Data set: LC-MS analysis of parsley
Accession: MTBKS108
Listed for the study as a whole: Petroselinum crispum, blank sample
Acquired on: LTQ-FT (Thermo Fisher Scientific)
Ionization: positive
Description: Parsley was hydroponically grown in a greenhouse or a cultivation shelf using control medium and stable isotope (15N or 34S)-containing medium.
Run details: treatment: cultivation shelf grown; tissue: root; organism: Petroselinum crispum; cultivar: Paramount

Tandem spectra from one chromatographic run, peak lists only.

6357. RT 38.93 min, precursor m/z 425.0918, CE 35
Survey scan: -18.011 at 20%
strong (>30%): 407.150 406.482 389.151
medium (5-30%): 302.829 248.728 231.060 263.114 310.277 415.426 261.154 351.340 408.266 371.064 262.201 386.358 379.045 388.326 202.230 343.420 260.168 348.326 211.034
weak (<5%): 127.156 365.229 366.054 360.283 346.703 363.994

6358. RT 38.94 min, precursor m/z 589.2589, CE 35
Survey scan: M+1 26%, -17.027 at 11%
strong (>30%): 249.103 543.218 381.093 363.192
medium (5-30%): 380.411 571.332 542.541 570.339 558.325 503.245 327.142 457.245
weak (<5%): 518.247 413.198 552.426 427.191 525.469 516.749 345.134 306.284 507.318 487.564 319.212 474.374 459.226 378.672 553.388

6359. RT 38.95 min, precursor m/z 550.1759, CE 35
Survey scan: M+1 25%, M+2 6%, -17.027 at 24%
strong (>30%): 406.958 424.852 338.882 388.998 230.981 408.109 248.831 430.271 320.903 303.022 390.085
medium (5-30%): 340.019 425.863 498.122 303.961 249.920 497.114 321.978 514.599 260.954 374.159 371.119 232.031 532.651 478.994 199.027 194.843 405.817

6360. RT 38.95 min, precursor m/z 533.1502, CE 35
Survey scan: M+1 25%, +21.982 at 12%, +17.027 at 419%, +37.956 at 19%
strong (>30%): 515.279 356.285
medium (5-30%): 514.528 402.701 404.466 412.248 486.876 471.200 258.049 357.362 524.262 468.389 360.263 362.414 485.077 509.526 497.043 459.864 483.449 371.257 367.285 488.682 505.285 415.219 385.420 355.219 470.187
weak (<5%): 312.165

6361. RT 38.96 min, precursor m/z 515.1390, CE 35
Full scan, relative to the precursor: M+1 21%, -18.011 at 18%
strong (>30%): 497.377 482.392 496.752 471.369
medium (5-30%): 479.264 342.195 449.189 367.162 469.215 451.152 440.424 386.001 450.266 352.214 383.002 493.563 399.408 335.184 481.713 394.323 353.115 426.166 505.828 317.186 299.993
weak (<5%): 473.273 324.198 299.097

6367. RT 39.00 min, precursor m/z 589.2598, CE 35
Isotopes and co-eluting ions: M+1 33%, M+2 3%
strong (>30%): 249.198 543.208 381.062
medium (5-30%): 363.245 380.214 571.221 457.190 456.183 558.450
weak (<5%): 570.191 503.164 523.584 326.938 499.150 515.390 458.414 525.320 572.531 553.472

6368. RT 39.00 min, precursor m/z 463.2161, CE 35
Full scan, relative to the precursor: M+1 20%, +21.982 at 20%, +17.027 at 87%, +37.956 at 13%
strong (>30%): 301.190 445.352 303.166 331.111 377.151 453.683
medium (5-30%): 454.361 427.118 444.458 417.370 419.331 342.757 265.067 339.309 300.239 418.328 382.919 426.085 283.250 435.089 341.292 169.213 234.117 305.931 289.153 295.286 393.965 397.898

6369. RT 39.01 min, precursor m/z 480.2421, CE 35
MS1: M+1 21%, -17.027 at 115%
strong (>30%): 359.133 462.253 436.396 341.122
medium (5-30%): 444.439 299.959 323.286 291.098 311.175 351.222 434.396 205.118 281.127 192.982 235.070 418.220 327.091 161.012
weak (<5%): 175.024 178.926 471.701 137.029 449.479 279.206 282.178 187.072 329.241 408.468

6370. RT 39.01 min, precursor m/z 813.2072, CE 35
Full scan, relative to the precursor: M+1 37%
strong (>30%): 271.146 652.222 433.183 596.117 795.730 651.111 434.225 682.269
medium (5-30%): 519.380 594.961 520.237 681.432 796.530 685.296 447.036 475.131 728.310 791.681 698.503 272.053 657.246 662.691 738.709 786.878 735.457 562.428 800.051 620.383

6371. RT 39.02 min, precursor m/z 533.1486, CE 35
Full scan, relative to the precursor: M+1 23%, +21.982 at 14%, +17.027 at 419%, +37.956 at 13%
strong (>30%): 515.385 514.416
medium (5-30%): 401.133 497.297 403.131 356.256 473.340 394.296 385.171 489.360 371.116 496.590 520.683 355.220 360.173 472.439 357.274 522.121 412.708 321.263 363.796 488.487 478.675 404.391 443.034 469.148 486.337 327.149

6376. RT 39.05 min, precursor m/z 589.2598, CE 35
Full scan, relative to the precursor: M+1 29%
strong (>30%): 249.190 543.156 381.127
medium (5-30%): 363.215 380.382 571.354 456.517
weak (<5%): 503.180 457.343 570.323 558.295 411.208 319.304

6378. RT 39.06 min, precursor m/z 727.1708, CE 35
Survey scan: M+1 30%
strong (>30%): 317.213 565.328 433.243 709.562 401.997 461.294
medium (5-30%): 479.242 708.400 270.792 525.262 446.364 683.263 595.477 558.234 345.378 590.575 664.690 676.700 551.458 647.558 567.519 696.697 523.298 562.493 564.483 512.110 464.549 638.521

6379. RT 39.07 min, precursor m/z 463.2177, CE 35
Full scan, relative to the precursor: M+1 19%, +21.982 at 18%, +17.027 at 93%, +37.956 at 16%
strong (>30%): 445.315 301.156 331.327
medium (5-30%): 419.369 454.108 444.368 303.250 427.291 342.348 333.328 157.863 416.936 316.232 375.235 377.208 390.423 334.174 255.184 344.104 284.094 152.133 285.150 300.243 370.454 231.034 282.282 264.972 446.083

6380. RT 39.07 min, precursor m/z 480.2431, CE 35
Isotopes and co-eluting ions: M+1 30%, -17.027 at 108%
strong (>30%): 359.092 462.299 341.148
medium (5-30%): 193.152 300.159 436.348 444.391 311.095 323.178 434.118 205.096 234.961 282.211 327.236
weak (<5%): 351.224 291.140 136.936 318.225 187.094 279.185 174.983 329.021 161.034 163.122 463.238 178.974 281.075 341.851

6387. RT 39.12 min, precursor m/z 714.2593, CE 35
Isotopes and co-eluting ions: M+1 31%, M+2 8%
strong (>30%): 678.789 679.410
medium (5-30%): 696.548 311.202 323.230 534.497 341.206 659.959 599.291 380.941 624.548 610.798 537.961 551.410 574.826
weak (<5%): 513.385 572.074 669.354 510.094 527.319 533.280 582.559 585.355 486.563 366.144 466.679 231.001 340.055

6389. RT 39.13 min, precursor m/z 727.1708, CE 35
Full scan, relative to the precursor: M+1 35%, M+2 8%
strong (>30%): 565.053 317.205 709.226 595.086
medium (5-30%): 433.150 479.161 638.846 708.260 605.351 695.603 547.503 475.200 563.578 414.006 615.260 598.536 567.315 680.893 420.294 515.468 546.519 659.280 397.239 596.516 607.361 271.150 333.232 682.073

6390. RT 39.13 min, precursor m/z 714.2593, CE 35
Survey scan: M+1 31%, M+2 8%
strong (>30%): 679.196 680.289 696.568 311.225
medium (5-30%): 341.273 323.088 697.431 568.067 553.368 539.539 667.980 687.698 511.374 582.870 670.208 434.986 641.053 567.299 279.197 538.743 312.126 623.410 635.602 487.423 570.312 608.063
weak (<5%): 342.324 651.610

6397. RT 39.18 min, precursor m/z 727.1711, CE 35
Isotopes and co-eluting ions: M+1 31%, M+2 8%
strong (>30%): 565.257 317.193 433.228 595.187 708.149
medium (5-30%): 690.304 461.156 465.461 432.051 644.215 680.584 607.211 238.250 682.335 576.438 683.048 704.538 567.136 610.308 589.647 621.045 562.357 662.193 640.401 434.446 347.150 539.552 371.397

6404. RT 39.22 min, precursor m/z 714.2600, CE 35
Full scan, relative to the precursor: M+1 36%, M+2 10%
strong (>30%): 680.089 679.385 311.007 678.602 697.327 340.958 312.158
medium (5-30%): 341.947 539.010 575.593 323.327 652.513 489.461 536.457 661.568 671.193 617.367 545.702 640.093 704.008 706.068 625.580 696.462 624.594 569.264 534.419 560.770 403.365

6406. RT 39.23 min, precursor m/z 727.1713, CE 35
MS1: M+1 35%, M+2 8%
strong (>30%): 565.005 595.452 709.594 433.235
medium (5-30%): 566.477 683.868 317.060 562.616 359.265 586.643 318.039 479.136 420.305 357.247 639.432 360.354 581.398 718.789 578.502 259.220 340.980 466.524 540.457 599.489 389.372 594.546 515.274 565.739

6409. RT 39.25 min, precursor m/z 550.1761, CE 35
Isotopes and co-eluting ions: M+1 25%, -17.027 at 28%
strong (>30%): 389.064 338.896 407.183 424.866 230.920 248.905 303.164
medium (5-30%): 497.027 374.137 321.178 532.369 260.808 199.050 478.973 370.903 273.108 514.872 213.097 216.998 531.308 242.829 285.092 188.965
weak (<5%): 513.950 442.242 536.644 195.144 266.994

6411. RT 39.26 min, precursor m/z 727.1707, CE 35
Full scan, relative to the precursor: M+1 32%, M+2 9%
strong (>30%): 565.215 433.197 317.110 709.419 710.490 437.375 271.085 595.195
medium (5-30%): 566.269 368.387 638.943 659.530 453.434 576.294 318.208 635.456 324.059 666.705 547.276 719.620 711.445 477.499 605.849 476.005 692.528 341.360 612.581 679.200

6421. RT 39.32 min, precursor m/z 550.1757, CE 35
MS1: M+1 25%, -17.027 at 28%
strong (>30%): 407.117 338.939 389.125 424.971 231.073 248.921 532.327 321.038 374.127 406.312 388.407
medium (5-30%): 303.181 497.085 424.354 302.372 531.452 514.269 506.107 199.092 478.818 515.062 261.142 535.099 273.042 189.027 212.919 403.323 371.237

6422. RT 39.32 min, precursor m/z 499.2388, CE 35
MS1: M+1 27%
strong (>30%): 481.356 335.170
medium (5-30%): 463.365 367.185 319.187 412.413 333.177 321.117 337.209 323.055 397.242
weak (<5%): 320.277 383.128 338.923 469.497 161.053 291.248 436.930 417.469 467.674 312.144 484.479 455.400 444.527 451.455 402.344 491.135 394.407

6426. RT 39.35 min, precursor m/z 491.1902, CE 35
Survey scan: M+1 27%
strong (>30%): 473.443 163.049 329.068 323.111 311.163 161.101 341.099 455.285
medium (5-30%): 217.127 472.839 443.398 175.038 187.181 324.289 358.706 353.227 291.185 425.288 446.328 301.312 184.943 445.000 481.484 367.245 331.207 459.220 399.229 177.033

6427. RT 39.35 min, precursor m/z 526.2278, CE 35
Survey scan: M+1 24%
strong (>30%): 491.012
medium (5-30%): 364.267 490.363 187.032 169.143 341.126 323.217 508.504 348.799 311.297 517.252 359.101 503.054
weak (<5%): 467.308 473.195 366.390 379.361 475.669 504.839 469.375 460.417 464.225 509.675 217.104 472.548 507.265 325.075 452.082

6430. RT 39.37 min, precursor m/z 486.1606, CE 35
strong (>30%): 307.115
medium (5-30%): 335.184
weak (<5%): 468.379 323.794 467.260

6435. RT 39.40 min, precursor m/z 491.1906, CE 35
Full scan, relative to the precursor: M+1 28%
strong (>30%): 163.025 323.163 473.220 311.156 161.096 455.263 341.070
medium (5-30%): 329.164 187.022 443.185 217.146 472.297 175.133 425.214 301.177 407.410 291.180 199.009 395.274 437.248 349.237 409.246 279.214 324.251 358.787 319.258 331.225 325.116

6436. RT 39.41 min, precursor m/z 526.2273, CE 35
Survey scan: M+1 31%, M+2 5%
strong (>30%): 491.045
medium (5-30%): 341.088 490.382 364.294 358.851 473.169 508.341 311.315 323.259
weak (<5%): 160.865 169.055 187.076 462.294

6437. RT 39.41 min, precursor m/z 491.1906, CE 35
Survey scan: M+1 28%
strong (>30%): 330.031 163.081
medium (5-30%): 323.125 161.005 311.154 473.182 455.236 474.327 324.198 456.180 341.103 241.052 312.156 217.055 363.210 243.075 442.968
weak (<5%): 161.964 187.137 342.117 164.026 301.169 175.006 425.251 179.003 353.210 199.160 407.275

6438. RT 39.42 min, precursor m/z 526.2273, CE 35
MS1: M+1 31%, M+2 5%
strong (>30%): 351.219 492.050 491.067
medium (5-30%): 508.542 364.255 342.183 363.218 365.296 187.097 452.191 509.357 349.144 481.076 518.460 474.442 495.179 473.534 341.009
weak (<5%): 304.780 483.236 360.196 451.371 462.008 324.346 187.965 330.988 325.784 445.040

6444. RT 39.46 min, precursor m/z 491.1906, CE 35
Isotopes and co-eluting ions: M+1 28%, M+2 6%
strong (>30%): 163.005 323.169 311.179 473.153 455.280 161.072 341.084
medium (5-30%): 217.104 187.103 437.189 301.183 291.198 175.050 443.248 425.217 329.139 199.015 179.130 399.229 279.175 319.154 325.252 359.283 295.155
weak (<5%): 331.057 313.162 419.321 353.308

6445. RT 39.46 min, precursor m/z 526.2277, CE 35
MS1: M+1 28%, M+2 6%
strong (>30%): 491.095
medium (5-30%): 341.017 490.339 473.054 364.266 323.166 311.083
weak (<5%): 359.145 508.372 217.174 161.093 489.676

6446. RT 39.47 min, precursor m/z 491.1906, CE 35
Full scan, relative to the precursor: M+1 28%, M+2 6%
strong (>30%): 330.198 163.072 473.325 161.052 311.137 323.139 474.426 341.058
medium (5-30%): 455.209 363.044 329.298 324.256 312.217 241.214 456.272 301.265 342.058 425.195 187.039 217.002 175.010 437.368 164.036 292.247 319.051 423.358 162.144 426.377

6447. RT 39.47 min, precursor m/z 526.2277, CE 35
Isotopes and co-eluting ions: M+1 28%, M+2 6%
strong (>30%): 351.255
medium (5-30%): 364.271 492.270 509.302 365.261 452.005 491.399 508.615 187.102 347.146 518.247 363.060 518.969 454.307 457.497 489.046 406.361
weak (<5%): 449.144 381.141 485.370 399.355 490.266 480.997 482.370 440.217 483.372 510.159 227.842

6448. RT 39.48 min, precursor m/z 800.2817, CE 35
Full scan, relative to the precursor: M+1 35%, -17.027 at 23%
strong (>30%): 392.982 410.810 441.186 375.005 319.172
medium (5-30%): 459.122 423.248 552.246 458.327 253.207 231.257 357.136 405.108 745.891 249.130 671.451 738.505 782.278 620.594 536.699 301.197 355.111 245.076 653.581 270.936 690.963 563.647 763.390

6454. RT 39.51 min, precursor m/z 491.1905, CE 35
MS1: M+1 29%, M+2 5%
strong (>30%): 330.206 473.222 324.219 474.230 163.042 323.166 312.238 328.971 161.048 311.112 456.218
medium (5-30%): 341.087 164.147 342.231 428.073 363.389 455.279 216.902 446.328 174.978 301.190 187.088 325.072 292.167 242.822 447.144 218.066 408.266

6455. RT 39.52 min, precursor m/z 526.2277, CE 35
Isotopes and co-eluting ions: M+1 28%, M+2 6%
strong (>30%): 351.256
medium (5-30%): 365.255 364.239 491.071 509.320 492.090 452.109 363.210 508.364 481.151 440.308 187.118 347.249 349.185 463.192 437.340 273.278
weak (<5%): 510.227 467.568 469.434 485.196 461.317 482.268 438.520 203.191 511.166 453.064 353.061

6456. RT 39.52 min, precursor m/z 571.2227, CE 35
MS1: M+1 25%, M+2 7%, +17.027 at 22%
strong (>30%): 377.077 553.322 394.901 230.978 552.082
medium (5-30%): 424.954 450.446 359.087 308.288 407.212 561.720 525.140 456.338 552.721 409.053 505.663 535.187 441.196 393.091 309.350 467.326 489.440 221.136 469.836 344.998 362.429 548.484 535.890

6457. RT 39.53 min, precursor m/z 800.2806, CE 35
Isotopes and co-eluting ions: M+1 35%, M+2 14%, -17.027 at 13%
strong (>30%): 392.839 411.037 458.713 319.205 423.191 405.120 231.030 356.947
medium (5-30%): 440.849 552.344 459.456 374.917 248.970 756.497 301.180 253.248 782.561 755.509 671.500 651.133 787.760 236.876 675.744 573.191 781.423 611.554 785.497 720.572

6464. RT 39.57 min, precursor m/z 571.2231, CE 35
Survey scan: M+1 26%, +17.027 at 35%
strong (>30%): 377.102 553.299 394.806 424.934 231.058 450.317 552.130
medium (5-30%): 308.124 407.251 441.501 509.322 495.819 484.172 409.246 498.377 493.123 525.307 358.999 388.790 501.520 219.173 541.437 179.093 179.951 502.381 247.205 485.486 374.018

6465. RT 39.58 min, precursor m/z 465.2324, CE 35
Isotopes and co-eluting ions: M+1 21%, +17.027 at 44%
strong (>30%): 447.190 446.421
medium (5-30%): 153.120 295.078 429.183 400.651 421.298 418.787 312.142 428.271 344.081 456.801 430.067 435.178 318.236 461.698
weak (<5%): 303.169 239.113 404.444 419.420 381.222 323.201 442.110 422.446 166.185 402.483 284.151 162.916

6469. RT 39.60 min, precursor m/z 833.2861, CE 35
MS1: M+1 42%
strong (>30%): 685.496 799.928 815.866 704.410 671.621 657.344
medium (5-30%): 815.223 538.552 499.299 648.060 796.257 417.324 489.497 750.477 570.164 438.207 580.808 611.642 700.252 789.575 743.345 555.604 602.143 542.406 510.958 771.335 371.893 767.414

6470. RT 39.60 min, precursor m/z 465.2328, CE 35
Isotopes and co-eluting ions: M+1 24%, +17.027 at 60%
strong (>30%): 447.258 446.447 153.066 429.336 295.184
medium (5-30%): 419.048 234.154 267.075 303.120 313.153 455.872 421.314 411.492 428.184 433.254 259.075 329.138 338.420 390.368 317.105 277.218 321.189 302.224 163.074 385.007 314.897 367.131 345.239

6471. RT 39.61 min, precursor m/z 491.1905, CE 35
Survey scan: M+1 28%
strong (>30%): 475.227
medium (5-30%): 361.292 234.002 432.765 330.954 444.340 427.383 433.446 289.201
weak (<5%): 325.380 449.387 359.977 447.527 310.386 446.358 305.105 184.062 297.199 188.026 417.139 302.032 403.351 161.184 374.988 445.396 421.786 391.110 461.999

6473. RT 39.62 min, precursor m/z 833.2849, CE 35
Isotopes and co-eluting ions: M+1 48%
strong (>30%): 820.755 813.981 814.777 784.362 815.667 685.508 802.073 700.382 701.595 810.432 539.886 712.556 668.548
medium (5-30%): 355.067 789.352 757.456 735.432 623.254 503.392 695.174 511.488 417.337 579.221 501.598 713.163 766.532 790.016 568.403

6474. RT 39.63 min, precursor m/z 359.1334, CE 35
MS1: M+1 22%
strong (>30%): 341.187 312.998
medium (5-30%): 291.160 323.207 311.087 137.066 187.018 163.087 179.020 329.173
weak (<5%): 175.085 204.991 169.014 279.252 193.105 146.991 217.008 130.996

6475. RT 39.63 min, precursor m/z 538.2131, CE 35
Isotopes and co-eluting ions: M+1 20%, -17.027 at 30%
strong (>30%): 520.445 519.517 358.792 502.155
medium (5-30%): 462.418 382.359 376.234 518.683 494.132 364.329 492.362 388.383 501.294 473.448 436.906 361.258 356.290 479.855 417.508 370.676 253.061 439.316 409.200 362.325 381.381 272.165 227.021 311.368

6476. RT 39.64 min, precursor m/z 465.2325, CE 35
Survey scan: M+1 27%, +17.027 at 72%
strong (>30%): 446.538 447.393 294.987
medium (5-30%): 153.063 421.315 400.494 429.328 419.314 428.491 170.842 420.397 430.281 309.011 455.914 312.794 344.335 303.177 456.942 424.054 410.494 297.077 308.217 404.859 259.085 385.295 416.800 284.925 135.158

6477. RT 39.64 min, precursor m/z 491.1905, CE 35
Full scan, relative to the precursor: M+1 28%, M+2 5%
strong (>30%): 475.106
medium (5-30%): 447.378 355.187 303.135 445.147 337.227 162.993 483.786 313.231 161.017
weak (<5%): 413.426 339.304 390.430 275.220 391.218 457.545 369.414 165.204 419.343 261.086 409.273 325.213 243.038 273.024 421.044 310.215 156.156 212.793

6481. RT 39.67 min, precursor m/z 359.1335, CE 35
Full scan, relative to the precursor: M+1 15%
strong (>30%): 341.202
medium (5-30%): 313.071 340.401 310.952 179.087 137.101 323.141 291.223 329.162 163.042 187.057 217.087
weak (<5%): 192.980 151.087 160.920 235.062 350.368 279.188 169.082 309.274 175.056 327.200
